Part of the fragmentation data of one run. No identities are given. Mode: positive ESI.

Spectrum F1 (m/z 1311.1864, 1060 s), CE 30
302.7945:17 / 355.2993:7 / 367.3003:6 / 384.3253:100 / 401.3517:39 / 424.0059:6 / 528.5106:4 / 572.0355:4 / 606.2456:5 / 638.3152:4 / 665.5954:5 / 701.5264:5 / 701.5849:5 / 863.6096:4 / 1054.6771:4

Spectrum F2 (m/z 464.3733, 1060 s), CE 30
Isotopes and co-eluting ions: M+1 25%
185.2108:36 / 192.0838:42 / 220.0993:42 / 250.0162:38 / 265.3188:34 / 287.9517:40 / 302.7845:100 / 302.8026:81 / 336.8530:39 / 408.9111:42 / 425.2877:41

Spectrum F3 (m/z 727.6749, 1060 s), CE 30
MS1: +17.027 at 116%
79.8943:14 / 105.0701:32 / 120.0617:14 / 239.2280:16 / 239.9831:18 / 255.8371:19 / 302.7912:100 / 384.3252:56 / 386.3425:85 / 427.9659:16 / 485.4289:16 / 646.6335:20 / 705.9573:21

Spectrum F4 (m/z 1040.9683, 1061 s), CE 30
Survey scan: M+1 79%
74.0970:100 / 302.7797:41 / 302.7993:45 / 375.6673:35 / 417.8618:23 / 432.1940:21 / 457.6814:19 / 592.9244:20 / 654.8359:24 / 678.2994:23 / 702.4445:26 / 743.4266:23 / 945.6760:32 / 993.6663:23 / 1016.8889:24

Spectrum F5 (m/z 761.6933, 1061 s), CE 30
184.0730:100 / 202.1505:9 / 302.7922:30 / 384.3271:20 / 385.3301:18 / 464.9995:11 / 487.6808:12 / 528.6560:13 / 541.7637:12 / 548.0872:13 / 645.4540:11 / 647.8558:11

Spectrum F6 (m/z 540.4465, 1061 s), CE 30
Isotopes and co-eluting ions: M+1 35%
57.9183:27 / 89.0600:98 / 90.9765:32 / 133.0857:100 / 136.9470:28 / 151.0950:30 / 194.0863:31 / 302.7851:92 / 305.9171:28 / 364.6603:39 / 398.0226:37 / 418.8084:38 / 455.9783:35 / 494.5895:34

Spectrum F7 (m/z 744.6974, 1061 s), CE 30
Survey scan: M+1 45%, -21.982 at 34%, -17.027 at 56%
128.1694:33 / 159.9720:35 / 198.0260:40 / 200.2311:40 / 270.2097:40 / 302.7849:100 / 310.8311:39 / 384.3251:92 / 386.3405:86 / 400.3219:44 / 417.3445:47 / 440.7964:37 / 470.7787:40 / 702.4065:50 / 743.1293:39

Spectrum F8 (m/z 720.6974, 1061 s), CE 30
53.9150:39 / 53.9253:32 / 63.0066:39 / 65.0064:41 / 80.0157:33 / 292.2997:100 / 628.5406:38

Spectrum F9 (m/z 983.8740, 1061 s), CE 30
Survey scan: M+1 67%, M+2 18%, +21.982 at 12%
131.0858:7 / 145.1008:4 / 302.7938:11 / 355.3007:11 / 367.2998:4 / 384.3253:100 / 401.3524:25 / 702.6120:5

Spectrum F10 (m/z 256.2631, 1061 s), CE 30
51.0395:15 / 89.0602:18 / 130.8477:16 / 133.0859:18 / 162.1390:15 / 163.0750:52 / 170.9317:15 / 214.9946:31 / 215.0062:32 / 239.0923:17 / 256.2624:100

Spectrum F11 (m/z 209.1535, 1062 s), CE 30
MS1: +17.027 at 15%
104.0319:12 / 116.0785:11 / 149.0229:20 / 149.0705:12 / 149.0951:16 / 167.0555:15 / 209.1534:100

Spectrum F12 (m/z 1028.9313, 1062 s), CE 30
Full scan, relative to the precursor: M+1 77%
131.0851:4 / 175.9695:4 / 228.8365:3 / 240.2398:3 / 302.7951:10 / 355.2990:10 / 384.3250:100 / 385.3263:3 / 401.3517:32 / 404.7181:3 / 719.6772:3 / 726.3803:4 / 726.9458:4 / 746.0229:3 / 906.0891:4

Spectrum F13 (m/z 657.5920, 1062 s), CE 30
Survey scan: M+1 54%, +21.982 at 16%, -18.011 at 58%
54.9732:22 / 81.8870:23 / 95.9192:24 / 105.0700:25 / 115.8381:22 / 159.8030:27 / 302.7962:32 / 358.3094:100 / 384.3248:38

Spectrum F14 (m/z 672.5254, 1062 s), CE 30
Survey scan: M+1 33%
89.0600:100 / 90.0734:37 / 115.9378:37 / 133.0854:53 / 152.1887:44 / 174.9994:41 / 281.7704:44 / 302.7904:83 / 359.7197:41 / 445.3979:41 / 573.9561:47 / 653.8223:50

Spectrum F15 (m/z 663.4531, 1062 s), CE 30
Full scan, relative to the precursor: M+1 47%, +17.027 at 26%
63.9880:9 / 88.9478:9 / 98.9650:8 / 100.1123:27 / 131.8311:9 / 150.8238:8 / 213.2570:19 / 213.2695:24 / 344.8392:8 / 364.3568:17 / 381.3832:100 / 401.8611:9 / 439.2023:15 / 448.9047:10 / 495.2652:51 / 551.3262:16 / 636.9630:10 / 645.6253:12

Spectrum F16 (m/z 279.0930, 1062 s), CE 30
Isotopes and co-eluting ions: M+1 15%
52.0008:4 / 62.0419:5 / 149.0232:21 / 158.1518:4 / 219.0567:7 / 279.0929:100

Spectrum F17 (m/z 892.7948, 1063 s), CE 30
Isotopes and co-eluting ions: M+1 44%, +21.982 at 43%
151.8165:53 / 164.9153:53 / 185.8699:69 / 302.7935:100 / 352.8501:63 / 499.0756:65 / 573.4342:66 / 596.5023:64 / 652.6516:77

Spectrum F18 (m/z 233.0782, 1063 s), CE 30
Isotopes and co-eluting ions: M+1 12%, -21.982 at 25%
56.9939:15 / 151.0754:37 / 233.0782:100

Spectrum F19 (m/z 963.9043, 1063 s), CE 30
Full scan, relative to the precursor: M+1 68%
84.9393:11 / 100.1124:38 / 302.7953:56 / 346.1451:12 / 364.3564:32 / 381.3828:100 / 385.0924:14 / 443.1092:12 / 551.4433:13 / 606.3092:13 / 645.6265:44 / 702.3381:17 / 767.7630:15 / 788.6794:13

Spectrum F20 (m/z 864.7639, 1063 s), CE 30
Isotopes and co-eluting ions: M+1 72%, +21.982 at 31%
96.9744:33 / 118.8836:38 / 166.0723:45 / 184.8517:36 / 269.2650:35 / 302.7954:100 / 481.7176:38 / 652.0875:40

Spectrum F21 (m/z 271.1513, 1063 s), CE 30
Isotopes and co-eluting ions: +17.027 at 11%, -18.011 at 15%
142.1442:10 / 205.7639:12 / 211.8061:9 / 271.1512:100

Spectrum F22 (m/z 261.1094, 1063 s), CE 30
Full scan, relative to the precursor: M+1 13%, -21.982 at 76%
60.9478:17 / 74.0969:22 / 97.9508:20 / 104.0462:20 / 109.0019:20 / 156.1671:24 / 261.1099:100

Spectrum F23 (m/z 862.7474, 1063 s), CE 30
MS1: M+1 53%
73.0741:55 / 115.1574:67 / 125.9985:60 / 215.7558:62 / 218.1891:63 / 234.8931:76 / 255.1061:61 / 262.9544:63 / 286.8941:59 / 302.7965:100 / 309.3242:66 / 314.3047:62 / 394.9622:63 / 590.7830:64 / 744.8262:89 / 755.6841:73 / 803.9062:71

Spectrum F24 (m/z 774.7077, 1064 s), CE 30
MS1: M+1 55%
62.0819:13 / 74.0969:100 / 133.9936:7 / 184.0734:12 / 210.7852:67 / 234.1877:6 / 245.9332:6 / 280.0789:8 / 302.7915:23 / 355.2994:7 / 384.3258:38 / 412.3601:11 / 552.1105:8

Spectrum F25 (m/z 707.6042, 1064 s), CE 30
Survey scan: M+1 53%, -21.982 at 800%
68.9681:13 / 189.8781:13 / 241.1056:12 / 281.1332:12 / 302.7839:14 / 365.8333:14 / 399.0025:15 / 429.8958:13 / 503.4885:14 / 608.9763:13 / 677.5992:15 / 707.6031:100

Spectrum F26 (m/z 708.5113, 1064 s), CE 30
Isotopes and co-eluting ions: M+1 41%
79.9745:20 / 262.9334:19 / 302.7954:93 / 326.2620:19 / 401.3893:18 / 441.1798:20 / 495.2653:100 / 551.3273:58 / 617.2081:18 / 641.7361:25 / 703.0425:21

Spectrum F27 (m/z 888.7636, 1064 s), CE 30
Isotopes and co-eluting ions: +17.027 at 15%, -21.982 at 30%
65.0348:23 / 130.0209:25 / 176.1414:25 / 239.0925:27 / 302.7824:100 / 302.8033:63 / 312.1813:27 / 516.6840:29 / 610.8809:29 / 631.2082:28 / 644.7268:27 / 705.7042:61

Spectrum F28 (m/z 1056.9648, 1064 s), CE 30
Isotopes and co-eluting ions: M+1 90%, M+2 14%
74.0970:100 / 83.9199:25 / 100.9630:22 / 104.0113:23 / 114.9943:27 / 302.7810:51 / 302.8000:47 / 317.0053:29 / 384.3228:31 / 418.8145:28 / 587.3964:26 / 959.1116:29

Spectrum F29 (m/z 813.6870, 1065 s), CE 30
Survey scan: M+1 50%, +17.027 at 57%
91.0810:6 / 184.0731:100 / 195.0964:8 / 204.0616:8 / 214.0613:9 / 233.9456:7 / 243.2512:7 / 302.7953:26 / 383.2247:7 / 447.1840:8 / 651.8950:8 / 701.9352:9 / 789.2219:8

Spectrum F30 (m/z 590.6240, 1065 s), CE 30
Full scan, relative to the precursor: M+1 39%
61.9876:19 / 67.0707:19 / 142.8676:21 / 225.2328:19 / 268.2993:60 / 302.7964:30 / 340.3563:100 / 370.8241:25 / 407.2201:22 / 497.0804:26 / 590.6179:70

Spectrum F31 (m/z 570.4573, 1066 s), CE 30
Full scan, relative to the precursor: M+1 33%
62.0936:31 / 87.9034:19 / 89.0601:100 / 109.9066:17 / 133.0855:52 / 262.7956:18 / 280.7293:17 / 302.7920:56 / 418.4634:21

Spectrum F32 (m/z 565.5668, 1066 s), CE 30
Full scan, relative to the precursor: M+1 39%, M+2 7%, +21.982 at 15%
71.0865:13 / 83.9537:13 / 153.8447:13 / 268.8465:12 / 281.2944:20 / 282.2784:100 / 302.7871:18 / 310.3101:62 / 312.6803:11 / 327.3387:17 / 424.8653:12 / 563.2531:14

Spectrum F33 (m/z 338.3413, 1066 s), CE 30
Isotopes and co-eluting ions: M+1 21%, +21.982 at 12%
172.8702:25 / 183.1320:23 / 301.1931:23 / 302.7862:100

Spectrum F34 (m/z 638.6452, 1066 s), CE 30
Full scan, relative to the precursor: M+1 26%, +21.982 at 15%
180.8208:36 / 197.8484:31 / 241.2185:32 / 242.7487:31 / 244.7476:43 / 270.2792:100 / 280.0172:46 / 288.2895:40 / 302.7800:92 / 302.8015:79 / 472.4208:34 / 485.7427:42 / 520.1069:35 / 604.7837:45

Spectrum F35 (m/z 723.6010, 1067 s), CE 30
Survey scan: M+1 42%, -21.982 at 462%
51.9883:3 / 163.1994:3 / 302.7990:10 / 354.7184:3 / 434.7135:3 / 495.2657:7 / 551.3297:3 / 619.6626:3 / 684.3856:4 / 698.5780:3 / 701.9363:3 / 715.3705:4 / 723.5999:100

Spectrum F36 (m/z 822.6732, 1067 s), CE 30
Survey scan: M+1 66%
86.0968:4 / 96.1106:4 / 184.0732:100 / 269.2840:5 / 302.7894:7 / 322.7199:4 / 452.3885:4 / 456.3324:4 / 535.2910:5 / 553.9256:4 / 669.5999:5 / 773.4922:5 / 806.1363:4

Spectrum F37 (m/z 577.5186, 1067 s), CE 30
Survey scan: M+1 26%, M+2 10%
53.0080:39 / 57.8949:39 / 61.0047:57 / 84.1189:42 / 180.9759:39 / 215.0919:92 / 215.1028:100 / 298.9684:41 / 302.7902:49 / 326.6927:50 / 436.4955:43 / 577.5109:44

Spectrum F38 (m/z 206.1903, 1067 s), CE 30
58.9077:6 / 62.0551:7 / 82.0658:6 / 122.1414:7 / 160.0964:8 / 160.1038:6 / 206.1900:100

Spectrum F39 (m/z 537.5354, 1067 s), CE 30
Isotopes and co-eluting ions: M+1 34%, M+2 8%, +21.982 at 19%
54.0259:10 / 83.9585:12 / 97.9532:10 / 124.9917:12 / 135.1739:10 / 139.8719:10 / 163.9193:11 / 230.1863:11 / 281.2944:24 / 282.2787:100 / 299.3045:15 / 302.7844:25 / 302.8040:21 / 382.1797:11 / 484.9973:12

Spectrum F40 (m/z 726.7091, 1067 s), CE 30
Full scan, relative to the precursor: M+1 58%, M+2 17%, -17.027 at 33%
302.7810:95 / 302.8018:68 / 381.3834:100 / 384.3256:46 / 385.3295:59 / 645.6258:54 / 705.4722:58

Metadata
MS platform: Thermo Q Exactive HF-X Orbitrap
Run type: pooled QC
Method: data-dependent MS2, positive mode
Run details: chromatography: Reversed phase; Thermo Accucore C30 (150 x 2.1mm,2.6um); material: Hep3B Cells
Title: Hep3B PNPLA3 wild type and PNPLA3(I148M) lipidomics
